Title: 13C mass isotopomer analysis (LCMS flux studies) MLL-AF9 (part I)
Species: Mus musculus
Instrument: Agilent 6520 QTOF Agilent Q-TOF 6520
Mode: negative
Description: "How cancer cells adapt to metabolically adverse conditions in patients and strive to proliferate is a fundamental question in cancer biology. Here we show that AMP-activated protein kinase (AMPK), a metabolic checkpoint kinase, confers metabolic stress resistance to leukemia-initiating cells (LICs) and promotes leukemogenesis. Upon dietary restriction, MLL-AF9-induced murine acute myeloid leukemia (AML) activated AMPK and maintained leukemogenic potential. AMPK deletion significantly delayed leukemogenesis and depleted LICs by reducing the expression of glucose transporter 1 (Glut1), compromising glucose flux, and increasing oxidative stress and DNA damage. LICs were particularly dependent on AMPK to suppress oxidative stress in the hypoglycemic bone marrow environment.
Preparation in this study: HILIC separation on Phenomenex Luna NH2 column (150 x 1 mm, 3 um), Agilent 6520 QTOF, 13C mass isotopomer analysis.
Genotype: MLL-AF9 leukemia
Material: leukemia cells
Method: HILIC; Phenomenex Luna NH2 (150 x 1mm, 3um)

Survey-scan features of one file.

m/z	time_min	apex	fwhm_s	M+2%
74.024	6.07	2.5e3	43	-
840.572	6.10	4.8e3	52	-
516.153	6.10	1.3e3	113	-
601.235	6.10	1.2e3	45	-
424.790	6.12	1.4e3	35	-
796.539	6.13	2.2e3	13	-
687.581	6.13	2.0e3	6	-
824.563	6.15	1.8e3	15	-
661.532	6.18	1.6e3	23	-
866.580	6.18	1.5e3	19	-
771.519	6.18	1.5e3	40	-
227.200	6.18	1.3e3	42	-
824.478	6.22	3.1e3	66	-
390.826	6.23	1.5e3	42	-
824.489	6.25	3.1e3	19	-
610.492	6.25	1.3e3	9	-
590.483	6.27	1.3e3	57	-
172.958	6.27	1.2e3	15	-
841.578	6.30	2.6e3	41	-
671.612	6.32	1.3e3	18	-
847.543	6.33	1.4e3	9	-
687.591	6.35	1.9e3	8	-
242.175	6.37	5.0e3	27	-
445.130	6.37	2.2e3	38	-
323.072	6.37	1.4e3	24	-
847.638	6.37	1.3e3	8	-
825.491	6.38	1.4e3	5	-
391.288	6.40	1.9e3	74	-
345.098	6.40	1.7e3	10	-
866.591	6.40	1.6e3	38	-
286.100	6.40	1.5e3	86	-
131.053	6.43	4.9e3	49	-
844.572	6.47	2.1e3	17	-
825.482	6.47	1.3e3	28	-
610.485	6.48	1.5e3	31	-
680.610	6.48	1.4e3	59	-
673.491	6.48	1.2e3	11	-
321.075	6.50	2.4e3	95	-
706.632	6.50	1.7e3	73	-
128.034	6.52	3.6e3	52	-
820.560	6.52	3.5e3	18	-
660.551	6.53	1.5e3	25	-
193.063	6.53	1.4e3	10	-
303.050	6.55	4.3e3	44	-
466.172	6.55	3.4e3	38	-
359.116	6.55	3.1e3	82	-
852.514	6.55	1.7e3	7	-
692.649	6.55	1.3e3	55	-
135.035	6.57	3.1e3	19	-
277.118	6.58	1.4e3	18	-
241.119	6.58	1.3e3	36	-
805.980	6.60	1.3e3	8	-
277.121	6.60	1.3e3	9	-
691.638	6.62	1.7e3	66	-
743.539	6.63	2.7e3	40	-
848.622	6.65	1.3e3	4	-
850.500	6.67	2.3e3	48	-
388.827	6.67	1.6e3	63	-
599.231	6.68	4.8e3	88	29
826.521	6.68	2.2e3	17	-
852.501	6.68	2.0e3	8	-
525.142	6.68	1.7e3	63	-
847.645	6.68	1.5e3	9	-
573.481	6.68	1.4e3	9	-
202.108	6.70	2.1e3	20	-
588.478	6.70	1.8e3	77	-
389.305	6.70	1.6e3	81	-
424.788	6.70	1.3e3	9	-
172.097	6.72	3.0e3	12	-
305.049	6.73	1.7e3	46	-
822.573	6.73	1.7e3	42	-
851.506	6.73	1.3e3	40	-
852.517	6.75	1.8e3	20	-
610.487	6.75	1.3e3	27	-
283.263	6.77	3.3e3	97	-
690.636	6.77	2.8e3	82	-
407.156	6.78	2.2e3	94	-
838.545	6.78	1.8e3	38	-
390.828	6.78	1.7e3	42	-
845.584	6.80	2.2e3	65	-
158.081	6.80	1.8e3	20	-
196.072	6.80	1.3e3	43	-
388.828	6.83	1.3e3	13	-
824.573	6.83	1.2e3	14	-
796.541	6.85	3.2e3	83	-
235.110	6.85	1.5e3	10	-
146.081	6.87	2.5e3	41	-
129.091	6.87	1.3e3	83	-
265.119	6.88	1.5e3	4	-
197.079	6.88	1.5e3	14	-
800.529	6.88	1.3e3	49	-
172.956	6.90	1.6e3	78	-
889.590	6.90	1.5e3	19	-
467.163	6.90	1.3e3	19	-
803.538	6.92	2.5e3	19	-
667.599	6.93	4.0e3	194	-
177.024	6.95	2.7e3	11	-
466.167	6.95	2.7e3	11	-
802.538	6.97	5.1e3	33	-
829.285	6.97	1.7e3	212	-
